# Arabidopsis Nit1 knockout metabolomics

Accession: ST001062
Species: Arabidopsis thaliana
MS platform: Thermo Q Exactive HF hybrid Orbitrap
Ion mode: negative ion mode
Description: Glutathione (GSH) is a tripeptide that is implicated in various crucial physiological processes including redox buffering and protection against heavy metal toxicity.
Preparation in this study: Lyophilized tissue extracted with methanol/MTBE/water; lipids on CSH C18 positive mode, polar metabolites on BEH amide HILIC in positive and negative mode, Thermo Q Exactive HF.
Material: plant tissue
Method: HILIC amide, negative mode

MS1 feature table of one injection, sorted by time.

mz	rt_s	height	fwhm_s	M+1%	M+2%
341.109	562	2.7e6	2	13	2
231.931	562	6.4e5	5	-	-
235.046	562	3.3e5	9	6	-
232.046	562	2.7e5	5	-	-
273.025	562	2.6e5	9	-	-
128.034	562	2.1e6	10	-	-
134.017	562	7.8e5	3	-	-
209.030	562	4.2e5	6	-	-
467.035	562	4.1e5	1	-	-
225.004	562	2.6e5	5	-	-
404.105	563	3.3e6	2	13	-
115.002	563	2.1e6	5	-	-
543.170	563	3.6e5	1	-	-
619.305	564	7.8e5	4	27	-
445.193	564	7.4e5	4	11	-
149.045	564	2.5e6	4	6	-
174.101	564	2.4e6	3	4	-
179.055	564	2.3e6	6	9	-
521.328	564	2.3e6	2	18	-
271.081	564	1.9e6	5	9	-
156.077	564	1.5e6	3	7	-
236.100	564	1.4e6	4	7	-
209.066	564	1.1e6	9	10	-
393.222	564	9.9e5	2	15	-
567.334	564	9.8e5	2	20	-
584.324	564	9.2e5	4	20	-
163.060	564	6.3e5	5	-	-
410.212	564	5.9e5	3	-	-
154.998	564	5.0e5	4	-	-
253.057	564	5.0e5	4	-	-
104.034	564	4.6e5	12	-	-
695.441	564	3.9e5	2	38	-
105.018	565	3.9e5	5	-	-
133.032	565	3.9e5	5	-	-
241.092	565	3.3e5	5	-	-
607.247	566	2.9e5	2	-	-
101.023	566	1.5e6	15	6	-
299.096	566	3.5e5	3	-	-
355.088	566	3.4e5	2	-	-
543.170	566	3.1e5	2	-	-
115.002	566	2.5e6	10	-	-
147.029	566	1.5e6	6	-	-
241.012	566	9.5e5	2	10	-
89.023	566	5.7e5	9	-	-
71.012	566	4.2e5	22	-	-
549.168	567	3.4e6	2	23	5
566.158	567	3.3e6	2	18	7
231.931	567	5.7e5	6	-	-
503.162	567	4.4e5	2	-	-
669.211	567	3.2e5	2	-	-
637.183	567	3.1e5	2	-	-
677.274	567	3.0e5	2	35	-
601.140	567	1.3e6	2	23	6
273.038	568	3.8e5	3	-	-
145.097	569	2.1e6	2	7	-
101.023	569	1.4e6	5	-	-
135.048	569	5.1e5	7	-	-
175.024	569	4.7e5	20	-	-
274.105	569	4.3e5	2	-	-
184.985	569	4.1e5	6	-	-
207.014	569	4.1e5	18	-	-
282.065	569	2.8e5	2	-	-
133.019	569	2.6e5	10	-	-
163.024	569	2.5e5	19	-	-
133.007	569	2.5e5	7	-	-
135.029	570	2.0e6	17	4	-
194.946	570	9.9e5	7	-	-
133.017	570	5.4e5	2	-	-
254.015	570	3.7e5	10	-	-
87.007	570	3.2e5	30	-	-
241.046	570	2.6e5	5	-	-
321.046	570	2.5e5	2	-	-
91.002	570	1.9e6	26	-	-
159.964	570	5.8e5	10	-	-
192.022	570	4.4e5	17	-	-
334.126	570	3.7e5	2	-	-
193.035	570	2.9e5	26	6	58
176.935	571	4.7e5	8	-	-
112.984	571	4.6e5	7	-	-
247.057	571	3.2e5	3	-	-
131.082	572	3.8e6	3	6	-
132.029	573	4.2e6	2	-	-
258.038	573	2.9e6	2	7	-
146.965	573	1.8e6	6	-	-
294.083	573	7.9e5	7	-	-
89.023	573	4.9e5	6	-	-
104.034	573	3.0e5	8	-	-
217.991	573	2.8e5	3	-	-
78.958	573	6.3e5	4	-	-
357.000	574	7.5e5	6	8	-
260.026	574	3.3e5	5	-	-
260.089	574	3.1e5	4	-	-
519.053	574	2.5e5	3	16	-
134.016	575	9.9e5	17	-	-
151.006	575	7.5e5	13	-	-
131.082	575	6.6e5	3	-	-
289.033	576	1.6e6	4	9	-
422.088	576	1.1e6	2	16	5
89.023	578	4.2e5	2	-	-
128.034	578	2.1e6	29	-	-
101.023	578	1.4e6	14	-	-
129.018	578	4.6e5	8	-	-
181.946	578	3.9e5	12	-	-
404.105	579	1.9e6	2	14	4
387.115	579	1.2e6	2	14	-
439.086	579	4.3e5	2	14	-
149.045	579	7.3e5	15	-	-
223.046	579	5.4e5	14	-	-
112.984	579	5.2e5	7	-	-
342.088	579	4.6e5	3	14	-
341.109	579	4.6e5	2	14	-
89.023	579	4.2e5	3	-	-
78.958	579	3.8e5	5	-	-
662.103	581	4.8e5	3	22	-
221.030	581	2.3e6	8	8	2
305.045	581	1.6e6	17	11	4
129.018	581	5.9e5	6	-	-
203.019	581	4.7e5	6	-	-
319.031	581	3.7e5	14	15	-
325.078	581	3.6e5	7	13	-
418.084	581	3.0e5	3	16	-
301.020	581	2.8e5	5	-	-
540.054	581	2.8e5	3	19	-
112.984	582	5.3e5	3	-	-
89.023	582	3.7e5	3	-	-
453.066	582	2.9e5	4	16	-
357.000	582	1.1e6	4	7	3
455.081	582	2.5e5	4	15	-
519.052	583	4.0e6	3	15	4
322.018	583	7.6e5	4	7	2
615.119	583	6.6e5	4	23	8
399.046	583	3.1e5	2	-	-
393.044	583	2.6e5	4	-	-
541.035	583	2.5e5	3	17	-
112.984	584	4.5e5	5	-	-
500.102	584	3.8e5	2	20	-
355.088	584	1.8e6	5	13	-
593.090	585	1.5e6	2	16	5
104.034	585	2.6e5	9	-	-
667.127	585	1.3e6	2	23	-
83.264	585	2.6e5	2	-	-
114.932	585	2.5e6	2	-	-
447.004	585	1.6e6	2	10	7
469.033	585	3.2e5	3	14	-
334.975	586	1.5e6	2	9	6
372.967	586	8.3e5	2	6	7
308.996	586	4.7e5	3	-	-
113.935	586	4.4e5	2	-	-
291.794	586	3.0e5	2	-	-
269.055	588	1.8e6	4	8	2
115.002	589	1.2e6	5	-	-
132.029	589	8.7e5	1	-	-
261.073	589	5.7e5	5	11	-
129.018	589	5.2e5	3	6	-
96.959	589	2.9e5	3	-	-
643.174	589	2.7e5	3	28	-
606.075	589	9.4e5	2	19	6
112.984	589	4.9e5	11	-	-
89.023	589	3.4e5	2	-	-
146.965	590	1.4e6	5	-	-
209.030	590	1.4e6	4	6	2
132.029	590	8.4e5	5	-	-
260.125	590	3.2e5	2	-	-
181.946	590	3.1e5	5	-	-
302.136	590	2.5e5	6	-	-
289.116	591	6.3e5	2	-	-
318.998	591	9.5e5	1	-	-
356.990	591	2.5e5	3	-	-
97.222	592	2.6e5	5	-	-
176.916	592	3.3e6	4	-	-
195.926	592	3.2e6	5	-	-
198.918	592	5.1e5	3	-	-
198.927	592	2.9e5	5	-	-
97.958	592	2.5e6	4	-	-
259.839	592	3.8e5	5	-	-
98.136	592	3.4e5	4	-	-
178.912	592	3.4e5	3	-	-
95.803	592	3.3e5	4	-	-
79.956	593	5.5e5	3	-	-
218.905	593	4.3e5	5	-	-
96.696	593	2.8e5	3	-	-
194.935	594	2.2e6	4	-	-
128.034	594	1.7e6	3	-	-
194.880	594	6.9e5	3	-	-
314.877	594	5.4e5	5	-	-
216.909	595	3.7e6	6	-	-
232.883	595	5.8e5	6	-	-
96.697	595	3.5e5	1	-	-
97.222	595	3.2e5	3	-	-
194.917	595	6.3e5	3	-	-
194.974	595	6.2e5	4	-	-
336.859	595	4.8e5	6	-	-
101.023	596	1.4e6	41	-	-
115.002	597	6.6e5	3	-	-
147.029	597	4.7e5	3	-	-
282.953	597	3.1e5	2	-	-
165.040	597	3.7e6	3	5	-
91.002	597	1.8e6	43	-	-
191.019	597	1.2e6	3	7	-
318.998	597	1.1e6	2	-	-
